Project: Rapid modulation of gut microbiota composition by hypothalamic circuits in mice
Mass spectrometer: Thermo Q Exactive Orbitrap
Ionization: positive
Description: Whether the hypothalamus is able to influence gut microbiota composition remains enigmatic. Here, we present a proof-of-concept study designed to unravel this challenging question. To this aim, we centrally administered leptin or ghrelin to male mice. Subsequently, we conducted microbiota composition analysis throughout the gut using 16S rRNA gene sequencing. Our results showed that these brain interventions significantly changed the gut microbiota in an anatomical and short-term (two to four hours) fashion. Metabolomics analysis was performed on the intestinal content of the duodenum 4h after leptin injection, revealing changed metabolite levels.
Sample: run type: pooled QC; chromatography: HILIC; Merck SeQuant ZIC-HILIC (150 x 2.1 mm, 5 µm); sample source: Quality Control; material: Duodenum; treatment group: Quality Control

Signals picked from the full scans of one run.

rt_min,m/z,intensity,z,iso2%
8.93,447.2440,1.4e5,-,-
8.98,223.1075,6.2e5,-,-
8.98,171.1490,4.7e5,-,-
8.98,433.2653,4.7e5,-,-
8.98,635.3386,4.2e5,-,-
8.98,659.3389,3.7e5,1,-
8.98,366.2021,2.9e5,-,-
8.98,377.1843,2.0e5,-,-
8.98,423.2234,1.5e5,-,-
8.98,213.9827,8.4e4,-,-
9.04,267.1336,1.4e6,-,-
9.04,113.0709,3.1e5,-,-
9.04,131.0815,2.9e5,-,-
9.04,175.1440,2.0e5,-,-
9.04,506.3601,1.7e5,-,-
9.09,229.1545,1.5e6,-,-
9.09,87.0440,3.4e5,-,-
9.09,486.2915,2.2e5,-,-
9.09,82.0526,1.0e5,-,-
9.09,344.2274,9.3e4,-,-
9.15,172.0966,1.6e6,-,-
9.15,468.3081,1.6e6,-,-
9.15,155.0686,1.6e6,-,-
9.15,630.3084,1.4e6,1,-
9.15,158.0678,1.3e6,-,-
9.15,104.0528,1.1e6,-,-
9.15,151.0580,1.1e6,-,-
9.15,147.0765,6.0e5,-,-
9.15,297.1440,5.8e5,-,-
9.15,286.1757,5.6e5,-,-
9.15,102.0549,5.4e5,-,-
9.15,219.1338,2.7e5,-,-
9.15,130.0498,2.6e5,-,-
9.15,498.2881,2.0e5,-,-
9.15,371.2284,1.8e5,-,-
9.15,166.0806,1.5e5,-,-
9.15,143.0814,1.4e5,-,-
9.15,153.0657,1.1e5,-,-
9.20,120.0997,1.2e6,-,-
9.20,145.1335,9.9e5,-,-
9.20,202.1185,7.1e5,-,-
9.20,187.1076,2.5e5,-,-
9.20,226.1183,1.8e5,-,-
9.20,140.0816,1.7e5,-,-
9.20,516.3009,9.9e4,-,-
9.20,115.0947,9.5e4,-,-
9.20,131.5334,9.4e4,-,-
9.20,358.1966,8.9e4,-,-
9.20,98.0600,7.1e4,-,-
9.20,81.0643,6.4e4,-,-
9.20,174.1277,5.9e4,-,-
9.26,162.0559,1.2e6,-,-
9.26,137.0457,1.1e6,-,-
9.26,318.2018,1.0e6,1,-
9.26,124.0999,7.5e5,-,-
9.26,64.0160,7.1e5,-,-
9.26,144.0654,5.1e5,-,-
9.26,161.0916,4.0e5,-,-
9.26,281.1493,2.9e5,-,-
9.26,430.2654,2.6e5,-,-
9.26,401.2390,2.3e5,-,-
9.26,408.3102,2.3e5,-,-
9.26,300.1987,2.1e5,-,-
9.26,461.2598,2.0e5,-,-
9.26,363.1692,1.8e5,-,-
9.26,217.1545,1.5e5,-,-
9.26,462.2642,1.1e5,-,-
9.26,110.5217,7.3e4,-,-
9.26,115.0632,6.2e4,-,-
9.26,83.0717,5.3e4,-,-
9.31,88.0636,3.9e5,-,-
9.31,243.1336,2.3e5,-,-
9.31,403.1973,1.5e5,-,-
9.31,106.0524,1.4e5,-,-
9.31,124.0403,8.9e4,-,-
9.31,110.0545,8.0e4,-,-
9.31,131.1623,6.7e4,-,-
9.31,126.0372,5.5e4,-,-
9.36,179.0403,1.4e6,-,-
9.36,177.0433,1.4e6,-,-
9.36,304.1862,5.2e5,-,-
9.36,717.3352,8.2e4,-,-
9.36,306.2788,7.9e4,-,-
9.36,232.0434,7.4e4,-,-
9.42,713.0663,1.4e6,-,-
9.42,711.0690,1.1e6,-,-
9.42,715.0636,1.1e6,-,-
9.42,167.0484,6.8e5,-,-
9.42,340.0469,5.3e5,-,-
9.42,434.2063,3.7e5,-,-
9.47,96.0573,7.5e4,-,-
9.47,179.0637,6.9e4,-,-
9.53,334.1856,1.5e6,-,-
9.53,377.1845,6.2e5,-,-
9.53,272.1336,2.8e5,-,-
9.53,111.0554,2.4e5,-,-
9.53,262.1475,2.0e5,-,-
9.53,160.0968,1.5e5,-,-
9.53,132.0771,1.1e5,-,-
9.58,118.1196,1.3e6,-,-
9.58,137.0458,1.2e6,-,-
9.58,758.5692,1.0e6,1,18
9.58,295.1285,1.0e6,-,-
9.58,456.2810,9.0e5,-,-
9.58,215.1389,8.8e5,1,-
9.58,423.2596,7.5e5,-,-
9.58,357.2129,6.2e5,1,-
9.58,286.1758,6.0e5,-,-
9.58,397.2442,5.9e5,-,-
9.58,330.2019,4.9e5,-,-
9.58,462.2342,4.0e5,-,-
9.58,543.3126,4.0e5,-,-
9.58,117.1025,3.8e5,-,-
9.58,460.2764,3.6e5,-,-
9.58,190.1073,2.2e5,-,-
9.58,346.1969,2.1e5,-,-
9.58,447.2232,2.0e5,-,-
9.58,477.2811,2.0e5,-,-
9.58,613.3536,1.8e5,-,-
9.58,142.0862,1.8e5,-,-
9.58,391.1984,1.8e5,-,-
9.58,127.0865,1.6e5,-,-
9.58,128.0817,1.5e5,-,-
9.58,377.3235,1.0e5,-,-
9.58,378.1657,1.0e5,-,-
9.58,80.0369,8.3e4,-,-
9.58,224.0116,8.2e4,-,-
9.58,89.0708,6.8e4,-,-
9.63,387.2233,1.2e6,1,-
9.63,159.1127,9.4e5,-,-
9.63,247.1286,8.4e5,-,-
9.63,136.0427,8.1e5,-,-
9.63,304.1862,6.5e5,-,-
9.63,123.1027,6.3e5,-,-
9.63,83.0628,5.9e5,-,-
9.63,119.0157,4.3e5,-,-
9.63,318.1658,3.9e5,-,-
9.63,416.2500,3.9e5,-,-
9.63,292.1320,3.6e5,-,-
9.63,446.2604,3.5e5,-,-
9.63,405.2338,3.5e5,-,-
9.63,403.2184,2.9e5,-,-
9.63,587.3386,2.1e5,-,-
9.63,322.1427,1.5e5,-,-
9.63,338.1707,1.4e5,-,-
9.63,382.1967,1.3e5,-,-
9.63,474.2915,1.2e5,-,-
9.63,312.1913,1.0e5,-,-
9.63,217.1182,8.5e4,-,-
9.63,93.0447,7.9e4,-,-
9.63,502.4978,7.5e4,-,-
9.63,184.9855,7.2e4,-,-
9.63,169.0970,7.1e4,-,-
9.63,92.0368,6.9e4,-,-
9.63,557.3285,6.8e4,-,-
9.69,359.2284,1.1e6,-,-
9.69,182.9850,5.1e5,-,-
9.69,520.2762,3.6e5,-,-
9.69,644.3608,2.9e5,-,-
9.69,431.2494,2.4e5,-,-
9.69,150.1125,2.1e5,-,-
9.69,129.0658,1.9e5,-,-
9.69,703.3185,1.6e5,-,-
9.69,415.2662,1.4e5,-,-
9.69,492.2455,1.3e5,-,-
9.69,409.2439,1.2e5,-,-
9.69,180.1019,1.2e5,-,-
9.69,474.2558,1.0e5,-,-
9.69,380.1810,7.8e4,-,-
9.69,518.2812,6.7e4,-,-
9.69,81.0251,5.9e4,-,-
9.69,171.1127,5.4e4,-,-
9.74,272.1602,8.4e5,-,-
9.74,336.1583,7.5e5,-,-
9.74,472.2762,6.3e5,-,-
9.74,361.2076,4.5e5,-,-
9.74,376.1861,3.7e5,-,-
9.74,399.2710,3.2e5,-,-
9.74,191.1031,3.0e5,-,-
9.74,88.0392,3.0e5,-,-
9.74,243.1338,2.8e5,-,-
9.74,458.2605,2.6e5,-,-
9.74,488.2496,2.6e5,1,-
9.74,490.2864,2.3e5,-,-
9.74,348.1584,1.7e5,-,-
9.74,486.2915,1.7e5,-,-
9.74,141.1023,1.2e5,-,-
9.74,536.2721,1.2e5,-,-
9.74,197.0009,9.3e4,-,-
9.79,279.1336,1.3e6,1,-
9.79,148.0603,7.4e5,-,-
9.79,334.1967,3.6e5,-,-
9.79,116.0818,2.1e5,-,-
9.79,465.2009,2.1e5,-,-
9.79,139.0501,1.9e5,-,-
9.85,203.1390,1.5e6,-,-
9.85,294.1444,1.2e6,-,-
9.85,261.1442,9.6e5,-,-
9.85,198.0970,7.4e5,-,-
9.85,343.1972,6.9e5,-,-
9.85,587.3028,6.5e5,-,-
9.85,447.2443,4.5e5,-,-
9.85,146.9803,3.5e5,-,-
9.85,430.2652,3.0e5,-,-
9.85,306.1444,2.3e5,-,-
9.85,454.2654,1.5e5,-,-
9.85,531.3116,1.3e5,-,-
9.85,150.0770,1.2e5,-,-
9.85,81.0422,1.2e5,-,-
9.85,332.1701,1.2e5,-,-
9.85,132.0648,7.9e4,-,-
9.90,245.1605,1.9e6,-,-
9.90,290.1706,1.3e6,1,-
9.90,74.0964,9.6e5,-,-
9.90,324.1548,9.1e5,-,-
9.90,144.9821,7.8e5,-,-
9.90,121.0646,7.7e5,-,-
9.90,331.1971,6.7e5,1,-
9.90,332.1811,5.4e5,-,-
9.90,407.1935,2.0e5,-,-
9.90,501.3040,1.5e5,-,-
9.90,344.1813,1.4e5,-,-
9.90,243.6845,1.2e5,-,-
9.90,389.2023,1.1e5,-,-
9.90,112.0757,1.0e5,-,-
9.90,555.3134,9.1e4,-,-
9.95,61.0399,1.0e6,-,-
9.95,94.0526,6.9e5,-,-
9.95,118.0647,6.4e5,-,-
9.95,531.2773,4.4e5,-,-
9.95,403.2181,3.1e5,-,-
10.01,148.0426,9.6e5,-,-
10.01,388.2183,3.9e5,-,-
10.01,192.1016,2.7e5,-,-
10.06,255.1336,1.1e6,-,-
10.06,132.0971,1.1e6,-,-
10.06,200.1644,1.1e6,-,-
10.06,253.1178,9.1e5,-,-
10.06,145.1052,8.3e5,-,-
10.06,132.0966,8.0e5,-,-
10.06,231.1449,7.6e5,-,-
10.06,186.1487,7.2e5,-,-
10.06,156.0420,6.5e5,-,-
10.06,133.0988,5.7e5,-,-
10.06,172.1330,4.3e5,-,-
10.06,92.0021,2.9e5,-,-
10.11,118.0943,1.7e6,-,-
10.11,376.3206,3.3e5,-,-
10.11,152.0649,3.0e5,-,-
10.11,96.0444,1.9e5,-,-
10.11,173.0921,1.7e5,-,-
10.11,488.2703,1.6e5,-,-
10.11,357.3549,1.5e5,-,-
10.16,317.1814,1.1e6,-,-
10.16,152.0704,7.5e5,-,-
10.16,116.0641,6.7e5,-,-
10.16,302.1702,2.5e5,-,-
10.16,82.0417,2.5e5,-,-
10.21,75.0756,1.2e6,-,-
10.21,245.1605,1.1e6,-,-
10.21,148.0970,3.3e5,-,-
10.21,402.2339,1.7e5,-,-
10.21,440.3365,1.7e5,-,-
10.21,111.0554,1.3e5,-,-
10.21,383.2284,8.6e4,-,-
10.26,76.0757,1.5e6,-,-
10.26,116.0661,1.4e6,-,-
10.26,246.1445,1.2e6,-,-
10.26,407.1590,5.8e5,-,-
10.26,117.0678,5.8e5,-,-
10.26,161.0920,5.5e5,-,-
10.26,347.1921,3.0e5,-,-
10.26,418.2286,1.8e5,-,-
10.26,496.3389,1.4e5,-,-
10.26,195.1226,1.3e5,-,-
10.26,101.0791,1.2e5,-,-
10.26,437.2024,1.1e5,-,-
10.26,81.0643,7.5e4,-,-
10.32,79.9897,1.3e6,-,-
10.32,141.0658,9.8e5,-,-
10.32,334.1395,6.3e5,-,-
10.32,138.1157,5.7e5,-,-
10.32,247.1286,4.8e5,-,-
10.32,83.0639,4.4e5,-,-
10.32,66.0340,3.0e5,-,-
10.32,387.2596,2.0e5,-,-
10.32,354.1653,1.3e5,-,-
10.32,159.1127,1.1e5,-,-
10.37,219.1337,9.9e5,-,-
10.37,88.1120,6.6e5,-,-
10.37,243.1826,4.7e5,-,-
10.37,515.2819,4.5e5,-,-
10.37,184.1333,4.3e5,-,-
10.37,142.0861,3.7e5,-,-
10.37,441.7870,3.2e5,-,-
10.37,318.1656,3.1e5,-,-
10.37,373.2077,3.0e5,-,-
10.37,377.2031,2.9e5,-,-
10.37,460.2220,2.8e5,-,-
10.37,391.2180,2.2e5,-,-
10.37,113.0710,1.9e5,-,-
10.37,274.0222,1.8e5,-,-
10.37,782.5671,1.5e5,-,-
10.37,444.2443,1.4e5,-,-
10.37,787.6028,9.7e4,-,-
10.37,93.0448,9.3e4,-,-
10.37,102.1277,7.4e4,-,-
10.37,142.1102,5.6e4,-,-
10.42,64.0160,1.6e6,-,-
10.42,74.0964,1.5e6,1,-
10.42,105.0423,9.5e5,-,-
10.42,234.1487,8.5e5,-,-
10.42,162.0588,8.4e5,-,-
10.42,84.0574,7.8e5,-,-
10.42,196.0969,6.1e5,-,-
10.42,106.0863,6.1e5,-,-
10.42,162.1015,5.9e5,-,-
10.42,152.0541,5.6e5,-,-
10.42,83.0627,5.6e5,-,-
10.42,320.1811,4.2e5,-,-
10.42,220.1328,2.7e5,-,-
10.42,83.0807,2.7e5,-,-
10.42,218.1209,2.7e5,-,-
10.42,405.2342,1.8e5,-,-
10.42,213.1232,1.7e5,-,-
10.42,210.1123,1.7e5,-,-
10.42,158.0679,1.4e5,-,-
10.42,204.1051,1.4e5,-,-
10.42,128.1071,1.3e5,-,-
10.42,139.0503,1.2e5,-,-
10.42,488.2503,1.2e5,-,-
10.42,170.1175,1.1e5,-,-
10.42,131.1623,1.0e5,-,-
10.42,310.1400,9.2e4,-,-
10.42,119.0162,7.8e4,-,-
10.48,357.2490,9.8e5,-,-
10.48,122.0270,8.7e5,-,-
10.48,103.0390,8.2e5,-,-
10.48,108.0682,6.8e5,-,-
10.48,219.0796,6.8e5,-,-
10.48,67.0418,6.1e5,-,-
10.48,74.0601,5.5e5,-,-
10.48,144.0654,4.1e5,-,-
10.48,92.1102,3.3e5,-,-
10.48,146.1173,2.9e5,-,-
10.48,112.0757,2.8e5,-,-
10.48,98.0600,2.7e5,-,-
10.48,194.1175,2.6e5,-,-
10.48,616.3291,2.6e5,-,-
10.48,81.9877,2.3e5,-,-
10.48,108.0575,2.2e5,-,-
10.48,80.0495,2.2e5,-,-
10.48,372.3102,2.0e5,-,-
10.48,357.2126,1.7e5,-,-
10.48,291.1739,1.7e5,-,-
10.48,196.1333,1.6e5,-,-
10.48,375.1870,1.4e5,-,-
10.48,67.0292,1.4e5,-,-
10.48,306.2788,1.4e5,-,-
10.48,209.0919,1.3e5,-,-
10.48,182.0305,1.2e5,-,-
10.48,154.0861,1.1e5,-,-
10.48,130.1086,7.3e4,-,-
10.53,162.0560,1.2e6,-,-
10.53,84.0808,1.1e6,-,-
10.53,276.1551,4.6e5,-,-
10.53,110.0600,3.5e5,-,-
10.53,162.1258,3.2e5,-,-
10.53,120.0556,2.5e5,-,-
10.53,81.0335,2.3e5,-,-
10.53,162.0947,2.1e5,-,-
10.53,226.1184,1.4e5,-,-
10.53,502.4978,1.4e5,-,-
10.53,230.1173,1.1e5,-,-
10.53,180.1015,1.1e5,-,-
10.53,419.2134,1.0e5,-,-
10.53,168.0911,9.6e4,-,-
10.53,100.1118,8.8e4,-,-
10.53,110.0545,8.6e4,-,-
10.53,140.0815,8.3e4,-,-
10.53,155.1180,8.3e4,-,-
10.53,92.0030,7.2e4,-,-
10.53,81.0252,7.1e4,-,-
10.58,146.0811,1.4e6,-,-
10.58,156.0422,1.3e6,-,-
10.58,260.1602,5.2e5,-,-
10.58,162.1347,1.7e5,-,-
10.58,389.2021,1.6e5,-,-
10.58,148.0601,1.0e5,-,-
10.64,126.0549,9.4e5,-,-
10.64,303.1660,6.7e5,-,-
10.64,79.9849,2.9e5,-,-
10.64,114.8927,2.8e5,-,-
10.64,132.1088,2.5e5,-,-
10.64,132.1108,1.5e5,-,-
10.64,79.9815,1.3e5,-,-
10.69,112.8957,8.4e5,-,-
10.69,80.0087,7.8e5,-,-
10.69,284.0294,6.1e5,-,-
10.69,121.0162,3.7e5,-,-
